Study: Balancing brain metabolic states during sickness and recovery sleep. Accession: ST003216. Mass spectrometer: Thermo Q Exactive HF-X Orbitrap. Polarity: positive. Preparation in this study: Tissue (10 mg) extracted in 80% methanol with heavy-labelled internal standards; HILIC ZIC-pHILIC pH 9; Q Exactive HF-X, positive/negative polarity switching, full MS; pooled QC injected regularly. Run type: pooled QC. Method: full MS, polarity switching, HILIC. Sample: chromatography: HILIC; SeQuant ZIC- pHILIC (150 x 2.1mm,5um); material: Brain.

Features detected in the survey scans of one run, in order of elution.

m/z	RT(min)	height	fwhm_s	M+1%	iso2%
212.0894	7.79	1.4e6	23	-	-
279.1183	7.79	5.3e5	10	-	-
195.1226	7.79	3.7e5	7	-	-
184.0931	7.79	3.0e5	8	-	-
202.1800	7.81	1.4e6	23	11	-
212.0709	7.81	1.0e6	11	-	-
148.0967	7.81	7.2e5	35	-	-
213.0920	7.81	5.0e5	62	-	-
87.0440	7.81	4.8e5	10	-	-
344.0905	7.81	4.8e5	9	-	-
192.1134	7.81	4.0e5	9	-	-
182.1902	7.81	2.6e5	59	-	-
122.0843	7.82	4.8e6	5	-	-
212.0901	7.82	1.4e6	6	-	-
204.1230	7.82	1.0e6	7	-	-
112.0869	7.82	8.1e5	6	-	-
101.0709	7.82	7.6e5	27	-	-
134.1175	7.82	7.4e5	14	-	-
168.0688	7.82	4.9e5	160	-	-
147.0763	7.82	4.7e5	60	-	-
139.1190	7.82	4.4e5	6	-	-
137.0806	7.82	4.1e5	8	-	-
102.0662	7.82	4.0e5	5	-	-
124.0869	7.84	4.6e6	19	-	-
135.1015	7.84	3.3e6	18	-	-
166.0532	7.84	2.0e6	10	6	-
172.0670	7.86	4.8e6	9	-	-
128.1069	7.86	4.6e6	8	-	-
192.0501	7.86	2.1e6	27	-	-
144.1018	7.86	5.0e5	15	-	-
234.0768	7.88	3.2e6	76	9	-
190.0497	7.88	7.3e5	51	14	-
250.0506	7.90	8.2e5	77	-	-
262.1282	7.90	6.3e5	11	-	-
391.9600	7.90	3.0e5	11	-	-
217.1544	7.92	7.1e5	10	-	-
205.0682	7.96	3.8e6	9	5	-
130.1590	7.96	2.4e6	15	-	-
183.0863	7.96	1.9e6	9	-	-
200.1127	7.96	4.5e5	10	-	-
129.0545	7.96	4.1e5	10	-	-
111.0440	7.96	3.6e5	16	-	-
313.9828	7.96	2.8e5	10	-	-
398.1300	7.96	2.6e5	9	-	-
274.0916	7.98	2.8e6	3	-	-
90.0913	7.98	1.2e6	15	-	-
246.1445	7.98	7.3e5	8	-	-
282.1193	7.99	4.5e6	11	11	-
190.1072	7.99	2.1e6	36	-	-
132.1018	7.99	2.1e6	10	-	-
144.9821	7.99	1.6e6	81	-	-
248.1125	7.99	9.9e5	10	-	-
277.0890	7.99	3.5e5	8	-	-
378.1501	7.99	3.5e5	8	-	-
150.0774	8.01	5.1e5	11	-	-
70.0651	8.01	3.7e5	9	-	-
192.0501	8.03	3.1e6	11	-	-
350.1010	8.03	6.3e5	10	-	-
272.1337	8.03	3.6e5	9	-	-
180.0865	8.07	9.6e5	14	-	-
220.1905	8.07	7.1e5	15	14	-
197.0444	8.07	4.7e5	12	-	-
196.0604	8.07	3.4e5	10	-	-
250.0919	8.07	3.0e5	9	-	-
413.1760	8.09	2.9e6	10	14	-
348.0687	8.09	1.5e6	12	13	9
212.0891	8.09	1.1e6	19	-	-
543.1822	8.09	8.9e5	11	21	-
641.2004	8.09	8.7e5	8	-	-
146.9803	8.09	7.2e5	77	-	-
276.1954	8.09	6.1e5	193	18	-
128.1069	8.11	5.0e6	27	-	-
322.1063	8.11	2.2e6	9	11	4
121.0284	8.11	1.1e6	12	-	-
423.1822	8.11	9.7e5	25	21	-
256.0813	8.11	8.8e5	8	13	-
212.1181	8.11	5.1e5	20	-	-
112.0756	8.11	4.2e5	15	-	-
214.0706	8.11	3.9e5	12	-	-
314.0841	8.13	1.0e6	10	-	-
395.1654	8.13	3.6e5	10	-	-
349.1171	8.15	6.0e6	18	12	-
124.0869	8.15	5.2e6	16	-	-
116.0705	8.15	3.5e6	5	-	-
125.0709	8.15	2.7e6	21	-	-
122.0841	8.15	2.3e6	5	-	-
146.1175	8.15	9.7e5	5	-	-
204.1230	8.15	8.0e5	5	-	-
112.0868	8.15	5.6e5	5	-	-
132.0655	8.15	4.7e5	10	-	-
137.0457	8.15	4.4e5	6	-	-
261.1190	8.15	3.6e5	11	-	-
176.1280	8.16	3.0e5	10	-	-
212.0988	8.18	2.3e6	9	-	-
203.0524	8.20	4.0e5	11	-	-
193.0536	8.20	3.5e5	12	-	-
210.0609	8.22	2.4e6	14	7	-
176.0917	8.22	1.2e6	11	-	-
148.0603	8.22	5.2e5	22	-	-
362.1011	8.22	3.5e5	10	-	-
385.1283	8.24	3.2e6	9	13	5
308.0906	8.24	3.1e6	27	-	-
174.0396	8.24	1.3e6	21	-	-
122.0842	8.24	5.4e5	5	-	-
192.0501	8.26	5.4e6	17	-	-
135.1015	8.26	3.3e6	25	-	-
212.0895	8.26	1.3e6	17	-	-
212.0892	8.26	1.2e6	26	-	-
90.0549	8.26	6.6e5	10	-	-
125.0759	8.28	5.5e6	3	-	-
263.0734	8.28	2.8e6	10	14	-
134.0811	8.28	1.5e6	12	-	-
193.9977	8.28	8.3e5	38	-	-
97.0284	8.28	7.0e5	16	-	-
223.0809	8.28	7.0e5	12	-	-
203.0548	8.28	6.7e5	34	-	-
113.0596	8.28	2.6e5	28	-	-
176.9711	8.30	2.6e6	36	-	-
118.1225	8.30	2.3e6	6	-	-
86.0600	8.30	1.6e6	66	-	-
364.1166	8.30	1.4e6	19	18	-
187.0600	8.30	7.5e5	13	-	-
298.0391	8.30	6.8e5	8	-	-
199.0211	8.30	5.1e5	9	-	-
346.1062	8.30	4.0e5	19	-	-
302.9946	8.30	3.5e5	8	-	-
255.0163	8.30	3.3e5	6	-	-
212.1041	8.30	2.9e5	7	-	-
376.0163	8.30	2.6e5	8	-	-
279.0473	8.30	2.6e5	13	-	-
132.1018	8.31	4.1e6	18	5	-
290.1341	8.31	1.8e6	8	11	-
168.0766	8.31	6.6e5	9	-	-
169.0494	8.31	5.6e5	13	-	-
198.9531	8.31	5.3e5	15	-	-
233.1494	8.31	4.1e5	11	-	-
263.0020	8.31	3.9e5	8	-	-
205.0705	8.31	2.8e5	11	-	-
276.9982	8.31	2.7e5	7	-	-
177.0392	8.33	5.4e6	7	7	-
361.0566	8.33	7.3e5	8	-	-
383.0387	8.33	4.1e5	7	-	-
309.0939	8.33	3.9e5	22	-	-
240.1075	8.33	3.2e5	13	-	-
265.0848	8.35	2.4e6	9	9	-
360.1494	8.35	1.0e6	9	-	-
194.0658	8.35	9.7e5	12	-	-
574.0936	8.35	7.0e5	8	27	-
95.0127	8.35	6.8e5	12	-	-
480.1146	8.35	6.5e5	7	-	-
141.0181	8.35	5.2e5	11	-	-
129.0181	8.35	3.8e5	11	-	-
284.0795	8.35	3.2e5	10	-	-
389.1035	8.35	3.1e5	13	-	-
106.0862	8.35	3.0e5	57	-	-
118.1225	8.37	2.7e6	9	-	-
296.0972	8.37	1.4e6	8	-	-
203.1388	8.37	4.3e5	9	-	-
304.0831	8.37	3.5e5	8	-	-
301.1075	8.37	3.5e5	7	-	-
85.0283	8.37	3.0e5	24	-	-
331.1529	8.37	2.8e5	10	-	-
166.0861	8.37	2.6e5	16	-	-
107.0653	8.39	5.2e6	9	-	-
124.0869	8.39	4.3e6	20	-	-
78.0671	8.39	2.4e6	9	-	-
124.0726	8.39	2.0e6	9	-	-
148.0038	8.39	2.0e6	7	-	-
245.0798	8.39	1.9e6	8	-	-
212.0708	8.39	1.1e6	13	-	-
495.1085	8.39	5.8e5	6	-	-
250.0903	8.39	5.1e5	7	-	-
398.0322	8.39	4.9e5	6	-	-
177.0392	8.41	5.4e6	7	-	-
773.0762	8.41	9.5e5	6	-	-
212.1210	8.41	7.7e5	9	-	-
523.0468	8.41	6.6e5	6	-	-
247.1285	8.41	4.4e5	7	-	-
100.1120	8.41	2.8e5	10	-	-
331.0017	8.41	2.7e5	122	-	-
276.1914	8.43	6.6e5	9	-	-
620.1232	8.43	6.2e5	4	-	-
552.0826	8.43	3.6e5	4	-	-
205.1182	8.43	3.0e5	6	-	-
170.0923	8.44	3.3e6	29	-	-
241.1292	8.44	3.3e6	9	13	-
124.9998	8.44	8.8e5	3	-	-
212.0689	8.44	8.3e5	15	-	-
215.1640	8.44	5.0e5	52	-	-
218.1103	8.44	3.5e5	199	-	-
99.0552	8.44	2.9e5	17	-	-
191.1025	8.46	5.3e6	7	8	-
170.0575	8.46	5.3e6	8	-	-
198.0971	8.46	9.8e5	27	-	-
634.5922	8.46	7.5e5	9	-	-
126.0470	8.46	4.6e5	4	-	-
126.0096	8.48	2.4e6	7	-	-
98.9838	8.48	1.2e6	7	-	-
442.1272	8.48	1.1e6	6	-	-
752.0937	8.48	7.4e5	11	-	-
314.1462	8.48	5.3e5	173	-	-
126.0326	8.50	3.2e6	10	-	-
126.0274	8.50	9.3e5	4	-	-
115.0753	8.50	6.5e5	334	-	-
697.0995	8.50	5.7e5	9	-	-
180.1593	8.50	4.8e5	36	-	-
252.0359	8.52	1.6e6	9	-	-
688.5863	8.52	1.5e6	11	-	-
813.6002	8.52	9.5e5	10	-	-
768.1194	8.52	8.0e5	11	-	-
258.1223	8.54	4.8e6	10	-	-
876.1080	8.54	2.5e6	9	31	36
393.0768	8.54	2.3e6	10	-	-
258.0912	8.54	2.1e6	11	-	-
258.1273	8.54	2.1e6	10	-	-
628.0748	8.54	1.5e6	12	-	-
86.0961	8.54	1.3e6	7	-	-
378.0465	8.54	1.0e6	10	-	-
769.1196	8.54	7.8e5	9	-	-
258.1751	8.54	6.4e5	9	-	-
361.0867	8.56	4.1e6	10	-	-
127.0189	8.56	2.7e6	10	-	-
363.0824	8.56	6.6e5	9	-	-
71.0726	8.56	5.3e5	4	-	-
126.0103	8.57	6.0e6	7	-	-
126.0331	8.57	5.8e6	11	-	-
126.0194	8.57	5.3e6	11	-	-
126.0247	8.57	4.8e6	10	-	-
108.0112	8.57	4.2e6	10	-	-
98.9841	8.57	3.4e6	11	-	-
283.1094	8.57	3.1e6	9	-	-
518.0916	8.57	1.7e6	9	-	-
174.0872	8.57	1.7e6	11	-	-
126.0177	8.57	1.7e6	12	-	-
446.1584	8.57	1.6e6	11	-	-
233.1129	8.57	1.4e6	10	-	-
240.0992	8.57	1.3e6	9	-	-
126.0300	8.57	1.3e6	11	-	-
689.5847	8.57	1.1e6	12	-	-
126.0136	8.57	1.1e6	13	-	-
125.6113	8.57	6.8e5	8	-	-
126.4343	8.57	6.4e5	10	-	-
71.0718	8.57	5.5e5	7	-	-
336.0868	8.59	4.2e6	10	-	-
515.2120	8.59	4.0e6	7	-	-
213.0981	8.59	3.6e6	6	-	-
751.0937	8.59	2.7e6	14	-	-
259.3196	8.59	2.7e6	7	-	-
256.9081	8.59	2.6e6	7	-	-
126.0257	8.59	2.6e6	9	-	-
261.6043	8.59	2.3e6	8	-	-
140.0106	8.59	6.7e5	8	-	-
627.0805	8.61	1.1e6	12	-	-
469.1971	8.61	1.1e6	10	-	-
230.0954	8.67	5.4e6	8	-	-
215.0693	8.69	3.5e6	7	-	-
87.0786	8.70	2.2e6	7	-	-
72.0551	8.70	2.0e6	6	-	-
115.0501	8.72	2.7e6	11	-	-
131.6353	8.72	2.1e6	12	-	-
132.5203	8.72	1.9e6	7	-	-
94.0620	8.74	1.3e6	13	-	-
264.1429	8.76	3.7e6	9	-	-
65.7853	8.76	1.6e6	8	-	-
132.5188	8.78	4.8e6	13	-	-
131.6365	8.78	4.5e6	15	-	-
72.0550	8.78	1.7e6	7	-	-
65.7858	8.78	1.5e6	8	-	-
87.0168	8.78	1.4e6	11	-	-
238.9780	8.78	9.8e5	21	-	-
87.0160	8.80	1.9e6	12	-	-
91.0582	8.80	1.7e6	12	-	-
87.0552	8.80	9.1e5	9	-	-
325.1534	8.80	8.8e5	16	-	-
349.0666	8.82	3.1e6	13	-	-
132.0998	8.83	4.3e6	12	-	-
343.1640	8.83	3.9e6	16	-	-
132.0959	8.83	2.3e6	12	-	-
426.0467	8.85	1.7e6	6	-	-
112.9997	8.85	1.6e6	10	-	-
261.1440	8.87	2.9e6	10	-	-
255.1448	8.87	2.2e6	7	-	-
655.1535	8.87	1.8e6	4	-	-
83.0603	8.89	6.1e6	6	-	-
110.0269	8.89	1.9e6	10	-	-
519.1782	8.89	1.3e6	6	-	-
308.1363	8.89	1.2e6	9	-	-
615.1738	8.91	5.3e6	11	25	-
189.1232	8.91	2.3e6	7	-	-
193.9977	8.91	3.9e5	4	-	-
233.0587	8.93	4.7e6	11	-	-
542.0675	8.93	4.0e6	9	18	-
77.0212	8.93	3.8e6	10	-	-
147.0702	8.93	3.0e6	11	-	-
291.0640	8.93	2.4e6	9	-	-
162.0217	8.93	2.2e6	7	-	-
120.0654	8.93	2.1e6	8	-	-
142.0320	8.93	1.2e6	9	-	-
170.0922	8.93	1.1e6	20	-	-
290.0798	8.93	1.1e6	10	-	-
77.2721	8.93	5.4e5	6	-	-
130.0468	8.95	5.0e6	7	-	-
309.0884	8.95	3.0e6	10	-	-
77.0219	8.95	2.8e6	9	-	-
428.0359	8.95	1.5e6	8	-	-
524.0569	8.95	1.3e6	7	-	-
245.0587	8.95	1.2e6	10	-	-
83.1390	8.95	5.8e5	4	-	-
76.0215	8.95	5.4e5	4	-	-
236.1126	8.95	5.1e5	7	-	-
123.0552	8.97	5.9e6	11	-	-
130.0457	8.97	2.8e6	6	-	-
73.7891	8.97	9.8e5	8	-	-
163.1327	8.97	8.2e5	6	-	-
100.0214	8.98	1.6e6	9	-	-
454.1593	8.98	1.3e6	10	-	-
308.0485	8.98	1.1e6	9	-	-
358.1635	9.00	1.4e6	11	-	-
195.1226	9.00	5.1e5	7	-	-
304.2873	9.00	4.7e5	21	-	-
147.5963	9.02	1.8e6	7	-	-
146.5590	9.02	1.7e6	8	-	-
112.0391	9.02	1.7e6	8	-	-
346.0462	9.02	7.4e5	16	-	-
130.4822	9.02	7.2e5	8	-	-
166.0974	9.02	6.0e5	8	-	-
84.0502	9.04	2.1e6	9	-	-
84.0382	9.04	1.9e6	10	-	-
85.0413	9.04	8.9e5	12	-	-
148.0452	9.06	5.0e6	6	-	-
147.0816	9.06	4.5e6	11	-	-
330.0723	9.06	4.2e6	17	-	-
147.0893	9.06	4.1e6	8	-	-
214.0990	9.06	6.6e5	19	-	-
195.0877	9.06	5.1e5	14	-	-
69.0334	9.08	4.0e6	4	-	-
147.0840	9.08	2.0e6	7	-	-
169.0582	9.08	1.9e6	10	-	-
489.1916	9.08	8.7e5	7	-	-
136.0634	9.08	5.9e5	10	-	-
85.0283	9.10	2.7e6	12	-	-
172.0603	9.10	9.9e5	6	-	-
154.0741	9.11	6.0e6	10	-	-
131.0338	9.11	1.9e6	8	-	-
127.0389	9.11	1.8e6	10	-	-
105.0671	9.11	1.7e6	6	-	-
425.0437	9.11	1.5e6	6	-	-
190.1184	9.11	1.4e6	9	-	-
367.1491	9.11	1.4e6	9	-	-
97.0283	9.11	9.6e5	10	-	-
365.1046	9.13	3.5e6	8	-	-
295.1130	9.13	1.6e6	4	-	-
170.0421	9.13	1.5e6	8	-	-
148.0492	9.13	1.4e6	11	-	-
351.0323	9.13	6.8e5	6	-	-
89.0547	9.13	5.1e5	6	-	-
148.0629	9.15	5.1e6	10	-	-
104.0733	9.15	3.3e6	10	-	-
104.0892	9.15	1.1e6	8	-	-
266.1231	9.15	5.3e5	7	-	-
80.0494	9.17	5.3e6	12	-	-
82.0650	9.17	2.7e6	10	-	-
184.0674	9.17	2.6e6	6	-	-
68.0494	9.17	2.0e6	9	-	-
184.0651	9.17	1.5e6	13	-	-
446.1857	9.17	1.5e6	8	-	-
86.0534	9.17	1.3e6	10	-	-
768.1211	9.17	1.0e6	7	-	-
251.1233	9.17	8.0e5	9	-	-
103.7624	9.17	5.6e5	8	-	-
90.0548	9.19	5.6e6	11	-	-
315.1577	9.19	2.6e6	10	20	-
128.0704	9.19	2.3e6	9	-	-
86.0615	9.19	1.3e6	4	-	-
207.1337	9.19	1.2e6	7	-	-
86.0666	9.19	1.1e6	8	-	-
104.3798	9.19	6.3e5	8	-	-
166.0973	9.19	5.9e5	122	-	-
159.0649	9.19	4.6e5	7	-	-
106.0861	9.19	2.8e5	7	-	-
184.0921	9.21	3.6e6	7	-	-
173.0807	9.21	1.1e6	166	-	-
87.0372	9.21	7.3e5	9	-	-
219.1738	9.21	4.7e5	6	-	-
156.1382	9.21	4.3e5	7	-	-
348.0033	9.21	3.7e5	6	-	-
184.0680	9.23	5.9e6	7	-	-
184.0524	9.23	5.5e6	9	-	-
326.0211	9.23	3.3e6	8	-	-
206.0550	9.23	2.0e6	9	-	-
185.0786	9.23	1.8e6	9	-	-
427.1052	9.23	8.7e5	7	-	-
222.0288	9.23	5.7e5	7	-	-
470.1429	9.23	4.9e5	11	-	-
184.0928	9.24	5.7e6	6	-	-
395.1602	9.24	1.0e6	9	-	-
212.1009	9.24	3.9e5	9	-	-
279.1180	9.26	3.8e6	8	-	-
176.0501	9.26	3.6e6	3	-	-
176.0351	9.26	2.6e6	11	-	-
